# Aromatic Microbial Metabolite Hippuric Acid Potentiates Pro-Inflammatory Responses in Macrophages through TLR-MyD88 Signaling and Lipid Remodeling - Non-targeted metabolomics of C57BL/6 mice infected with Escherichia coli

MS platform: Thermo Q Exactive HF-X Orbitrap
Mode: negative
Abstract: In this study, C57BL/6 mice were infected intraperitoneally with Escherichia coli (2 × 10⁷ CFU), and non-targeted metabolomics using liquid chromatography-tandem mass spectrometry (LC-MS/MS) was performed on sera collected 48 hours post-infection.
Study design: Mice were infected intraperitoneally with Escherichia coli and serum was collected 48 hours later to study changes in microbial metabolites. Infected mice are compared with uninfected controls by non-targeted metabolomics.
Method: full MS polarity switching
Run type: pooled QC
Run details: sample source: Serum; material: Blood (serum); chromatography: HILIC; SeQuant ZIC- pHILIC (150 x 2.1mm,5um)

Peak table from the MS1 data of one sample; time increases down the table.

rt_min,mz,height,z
2.55,98.967,2.6e5,-
2.55,885.552,2.3e5,-
2.55,251.129,2.1e5,-
2.55,389.270,2.0e5,-
2.57,225.186,1.1e6,-
2.57,257.240,7.5e5,-
2.57,325.184,6.4e5,1
2.57,213.186,4.4e5,-
2.57,271.228,3.9e5,-
2.57,498.263,3.0e5,-
2.57,419.294,2.4e5,-
2.57,310.283,2.0e5,-
2.59,165.041,3.6e6,1
2.59,696.432,1.5e6,1
2.59,75.014,1.2e6,-
2.59,223.170,7.0e5,-
2.59,343.228,6.7e5,1
2.59,842.557,6.7e5,-
2.59,313.079,6.6e5,-
2.59,297.243,5.9e5,-
2.59,70.313,4.8e5,-
2.59,204.067,3.7e5,-
2.59,93.019,3.3e5,-
2.59,299.259,2.5e5,-
2.59,339.200,2.5e5,-
2.59,239.202,2.2e5,-
2.59,447.288,2.1e5,-
2.61,277.217,4.1e6,1
2.61,149.001,3.9e6,-
2.61,303.233,3.4e6,-
2.61,241.217,1.3e6,-
2.61,225.008,1.1e6,-
2.61,269.249,1.0e6,-
2.61,301.217,1.0e6,-
2.61,847.592,6.0e5,-
2.61,149.061,5.6e5,-
2.61,69.809,4.4e5,-
2.61,70.314,4.3e5,-
2.61,237.150,3.9e5,-
2.61,567.329,3.3e5,-
2.61,139.023,3.0e5,-
2.61,117.071,2.7e5,-
2.61,183.139,2.6e5,-
2.61,266.225,2.3e5,-
2.61,295.264,2.1e5,-
2.63,498.290,1.0e6,-
2.63,311.169,6.6e5,-
2.63,307.264,6.1e5,-
2.63,155.108,5.1e5,-
2.65,295.228,4.2e5,-
2.65,241.057,2.3e5,-
2.67,169.018,4.5e5,-
2.67,373.045,3.8e5,-
2.67,269.212,3.8e5,-
2.67,75.021,2.7e5,-
2.67,698.488,2.5e5,-
2.67,150.004,2.2e5,-
2.68,93.001,1.1e6,-
2.68,75.004,8.3e5,-
2.68,75.013,6.4e5,-
2.68,197.155,3.6e5,-
2.68,313.239,3.1e5,-
2.68,238.109,2.7e5,-
2.68,142.100,2.3e5,-
2.68,199.134,2.2e5,-
2.68,296.100,2.2e5,-
2.68,211.134,2.1e5,-
2.70,165.041,3.6e6,-
2.70,277.181,6.7e5,-
2.70,157.051,3.8e5,-
2.70,155.071,3.4e5,-
2.70,213.150,3.3e5,-
2.70,371.066,2.7e5,-
2.70,311.296,2.2e5,-
2.72,138.020,3.7e6,-
2.72,171.139,2.4e6,-
2.72,163.113,1.4e6,-
2.72,154.087,9.2e5,-
2.72,135.045,6.0e5,-
2.72,115.004,3.9e5,-
2.72,134.895,2.5e5,-
2.72,508.341,2.2e5,-
2.72,307.166,2.1e5,-
2.72,309.207,2.1e5,-
2.74,101.024,2.6e6,-
2.74,476.279,2.6e6,1
2.74,115.040,2.5e6,-
2.74,172.098,1.9e6,-
2.74,78.959,1.8e6,-
2.74,488.279,1.7e6,-
2.74,391.286,1.6e6,1
2.74,152.996,1.1e6,-
2.74,213.015,7.8e5,-
2.74,130.944,7.6e5,-
2.74,478.294,7.2e5,-
2.74,248.080,6.2e5,-
2.74,115.921,4.9e5,-
2.74,347.210,4.5e5,-
2.74,285.207,4.5e5,-
2.74,311.223,3.8e5,-
2.74,499.293,3.8e5,-
2.74,512.279,3.2e5,-
2.74,185.118,3.0e5,-
2.74,598.374,2.6e5,-
2.74,264.161,2.5e5,-
2.74,374.245,2.4e5,-
2.74,335.223,2.3e5,-
2.74,447.064,2.2e5,-
2.74,349.239,2.1e5,-
2.74,128.573,2.1e5,-
2.76,518.326,3.9e6,1
2.76,628.327,3.7e6,1
2.76,524.279,3.2e6,1
2.76,464.278,3.0e6,1
2.76,500.279,2.7e6,1
2.76,463.284,2.5e6,1
2.76,481.236,2.2e6,-
2.76,522.357,1.9e6,1
2.76,452.279,1.6e6,1
2.76,190.054,1.3e6,-
2.76,158.082,1.3e6,-
2.76,570.342,1.2e6,1
2.76,520.341,1.2e6,1
2.76,492.310,1.2e6,1
2.76,480.310,1.1e6,-
2.76,512.269,1.1e6,-
2.76,542.326,1.1e6,1
2.76,206.082,1.1e6,-
2.76,606.343,9.7e5,1
2.76,846.589,9.4e5,-
2.76,156.067,9.4e5,-
2.76,483.252,9.0e5,-
2.76,554.311,8.6e5,1
2.76,566.326,8.3e5,-
2.76,407.221,7.9e5,-
2.76,619.290,7.7e5,1
2.76,76.970,7.1e5,-
2.76,196.025,6.7e5,-
2.76,75.003,6.6e5,-
2.76,151.040,6.4e5,-
2.76,496.281,5.7e5,-
2.76,419.257,5.7e5,-
2.76,507.252,4.8e5,-
2.76,484.260,4.7e5,-
2.76,492.250,4.1e5,-
2.76,508.259,3.9e5,-
2.76,820.571,3.9e5,-
2.76,455.221,3.7e5,-
2.76,504.310,3.1e5,-
2.76,540.310,2.8e5,-
2.76,98.025,2.8e5,-
2.76,135.945,2.8e5,-
2.76,564.331,2.8e5,-
2.76,137.001,2.4e5,-
2.76,281.176,2.2e5,-
2.76,137.024,2.1e5,-
2.78,125.055,2.5e6,-
2.78,457.236,2.4e6,1
2.78,468.250,1.6e6,1
2.78,461.268,1.6e6,1
2.78,405.265,1.3e6,1
2.78,180.019,1.2e6,-
2.78,602.311,7.8e5,1
2.78,159.103,6.5e5,-
2.78,143.071,6.0e5,-
2.78,540.331,5.2e5,-
2.78,125.001,4.7e5,-
2.78,365.233,4.6e5,-
2.78,146.908,4.1e5,-
2.78,68.996,4.1e5,-
2.78,159.066,3.8e5,-
2.78,550.316,3.8e5,-
2.78,185.082,3.7e5,-
2.78,377.197,3.6e5,-
2.78,363.218,3.4e5,-
2.78,139.083,3.2e5,-
2.78,870.588,3.2e5,1
2.78,423.252,3.2e5,-
2.78,528.295,3.1e5,-
2.78,578.311,3.0e5,-
2.78,139.085,2.9e5,-
2.78,177.092,2.8e5,-
2.78,211.170,2.5e5,-
2.78,170.082,2.4e5,-
2.78,93.019,2.4e5,-
2.80,201.113,4.1e6,-
2.80,249.088,3.6e6,-
2.80,134.061,3.2e6,-
2.80,144.045,2.4e6,-
2.80,177.023,2.3e6,-
2.80,145.070,2.1e6,-
2.80,127.076,2.1e6,-
2.80,125.024,2.1e6,-
2.80,171.056,2.0e6,-
2.80,255.160,2.0e6,-
2.80,257.176,1.8e6,-
2.80,423.002,1.6e6,-
2.80,143.035,1.6e6,-
2.80,131.071,1.6e6,-
2.80,128.084,1.5e6,-
2.80,147.066,1.4e6,-
2.80,145.051,1.2e6,-
2.80,180.034,1.2e6,-
2.80,337.039,1.0e6,-
2.80,377.270,9.0e5,-
2.80,215.093,8.6e5,-
2.80,415.198,7.6e5,-
2.80,379.141,7.3e5,-
2.80,309.171,6.5e5,-
2.80,157.087,6.3e5,-
2.80,127.050,6.3e5,-
2.80,490.294,5.9e5,-
2.80,425.232,5.1e5,-
2.80,127.040,4.9e5,-
2.80,302.985,4.7e5,-
2.80,74.991,4.6e5,-
2.80,145.087,4.4e5,-
2.80,489.282,4.1e5,-
2.80,273.092,3.7e5,-
2.80,379.213,3.7e5,-
2.80,568.363,3.1e5,-
2.80,187.098,3.0e5,-
2.80,361.202,2.9e5,-
2.80,217.108,2.2e5,-
2.80,479.298,2.2e5,-
2.81,309.102,3.7e6,-
2.81,477.739,2.7e6,2
2.81,267.124,2.7e6,-
2.81,167.071,1.7e6,-
2.81,242.983,1.4e6,-
2.81,253.145,1.3e6,-
2.81,345.138,9.6e5,-
2.81,227.997,9.6e5,-
2.81,353.034,9.0e5,-
2.81,229.058,7.2e5,-
2.81,171.103,6.1e5,-
2.81,291.125,6.0e5,-
2.81,423.276,5.7e5,-
2.81,482.240,5.5e5,-
2.81,111.020,5.2e5,-
2.81,113.024,5.0e5,-
2.81,141.092,4.8e5,-
2.81,469.101,4.8e5,-
2.81,241.145,4.5e5,-
2.81,129.031,4.5e5,-
2.81,166.051,3.3e5,-
2.81,451.247,3.1e5,-
2.81,79.956,3.0e5,-
2.83,443.156,3.3e6,-
2.83,213.002,2.0e6,-
2.83,241.093,1.8e6,-
2.83,210.044,1.7e6,-
2.83,226.987,1.1e6,-
2.83,229.119,1.1e6,-
2.83,279.996,9.4e5,-
2.83,122.025,9.4e5,-
2.83,241.181,9.1e5,-
2.83,116.051,8.6e5,-
2.83,163.558,8.0e5,-
2.83,212.999,7.6e5,-
2.83,80.965,6.1e5,-
2.83,237.113,6.0e5,-
2.83,208.103,5.1e5,-
2.83,132.045,3.9e5,-
2.83,199.098,2.7e5,-
2.85,160.070,2.8e6,-
2.85,321.147,2.2e6,-
2.85,241.083,2.1e6,-
2.85,113.036,1.9e6,-
2.85,103.004,1.1e6,-
2.85,138.056,8.9e5,-
2.85,429.177,4.8e5,-
2.85,351.158,4.1e5,-
2.85,133.051,3.6e5,-
2.85,529.283,2.7e5,-
2.87,208.029,1.3e6,-
2.87,214.085,1.0e6,-
2.87,404.193,4.6e5,-
2.87,193.062,4.2e5,-
2.87,199.997,2.8e5,-
2.87,185.118,2.1e5,-
2.89,86.025,3.9e5,-
2.89,567.329,2.3e5,-
2.91,153.019,7.1e5,-
2.91,193.051,2.5e5,-
2.91,261.088,2.5e5,-
2.91,172.142,2.3e5,-
2.91,141.011,2.1e5,-
2.91,246.153,2.1e5,-
2.93,195.033,1.8e6,-
2.93,275.089,5.9e5,-
2.93,263.060,4.7e5,-
2.93,271.155,2.0e5,-
2.95,229.145,5.3e5,-
2.95,167.046,3.6e5,-
2.95,155.002,2.9e5,-
2.95,174.077,2.7e5,-
2.95,103.999,2.5e5,-
2.96,231.078,6.5e5,1
2.96,381.178,5.4e5,2
2.98,378.242,3.1e6,1
2.98,87.011,5.8e5,-
2.98,114.069,4.8e5,-
2.98,82.954,4.5e5,-
2.98,124.053,3.6e5,-
2.98,158.061,2.9e5,-
2.98,143.035,2.6e5,-
3.00,186.056,5.5e5,-
3.00,376.226,4.0e5,-
3.02,101.024,1.9e6,-
3.02,207.095,3.0e5,-
3.02,75.013,2.3e5,-
3.04,75.003,4.7e5,-
3.04,254.070,2.9e5,-
3.06,73.029,2.7e6,-
3.06,215.104,7.7e5,-
3.08,138.020,3.8e6,-
3.08,417.119,7.6e5,1
3.08,180.034,3.2e5,-
3.08,210.089,2.2e5,-
3.09,101.061,3.6e6,-
3.09,112.986,3.1e6,-
3.09,115.004,2.4e5,-
3.11,168.999,3.1e6,-
3.11,190.051,1.3e6,1
3.11,197.032,3.3e5,-
3.15,380.257,6.2e5,-
3.15,169.098,5.9e5,-
3.15,293.078,2.8e5,-
3.17,218.103,3.4e6,-
3.17,130.051,2.4e6,-
3.17,166.018,1.3e6,-
3.17,150.989,1.0e6,-
3.17,95.980,6.7e5,-
3.17,172.958,2.1e5,-
3.19,138.020,3.8e6,-
3.19,87.045,3.0e6,-
3.19,117.056,1.5e6,-
3.19,107.050,9.1e5,-
3.19,169.999,5.5e5,-
3.19,133.051,2.2e5,-
3.19,151.007,2.0e5,-
3.24,103.031,3.0e5,-
3.24,137.987,2.1e5,-
3.26,96.977,4.5e5,-
3.30,121.029,2.9e6,-
3.30,222.077,2.0e6,1
3.30,88.040,4.5e5,-
3.30,394.093,4.4e5,-
3.30,214.077,3.0e5,-
3.32,117.019,4.8e5,-
3.32,322.077,2.3e5,-
3.34,84.009,1.5e6,-
3.34,215.073,1.3e6,1
3.34,227.067,7.6e5,-
3.34,146.082,3.2e5,-
3.34,385.129,2.5e5,-
3.38,101.061,3.5e6,-
3.38,221.030,6.9e5,-
3.41,200.061,2.5e6,1
3.41,103.043,3.8e5,-
3.43,247.063,5.3e5,-
3.43,218.997,2.8e5,-
3.45,319.048,5.3e5,-
3.45,103.046,3.7e5,-
3.45,137.023,3.0e5,-
3.45,270.976,2.5e5,-
3.45,288.986,2.1e5,-
3.47,103.042,1.5e6,-
3.47,103.048,6.1e5,-
3.47,103.033,3.2e5,-
3.49,165.056,6.1e5,-
3.49,210.044,6.0e5,-
3.49,281.099,3.8e5,-
3.49,154.037,3.0e5,-
3.51,89.269,1.3e6,-
3.51,243.135,2.2e5,-
3.52,168.050,4.4e5,-
3.56,244.908,3.8e5,-
3.56,273.076,2.3e5,-
3.58,261.044,1.1e6,-
3.60,126.905,3.9e6,-
3.60,236.005,5.4e5,-
3.60,86.000,3.8e5,-
3.64,91.031,8.2e5,-
3.64,137.035,2.7e5,-
3.65,89.019,3.1e6,-
3.65,89.010,1.5e6,-
3.65,89.034,1.5e6,-
3.65,189.046,9.0e5,-
3.67,89.269,1.7e6,-
3.67,88.780,1.7e6,-
3.67,115.021,8.1e5,-
3.69,179.056,2.2e6,-
3.69,288.986,5.5e5,-
3.69,87.010,5.2e5,-
3.69,289.037,4.1e5,-
3.69,304.257,2.8e5,-
3.71,71.014,1.5e6,-
3.71,270.976,6.9e5,-
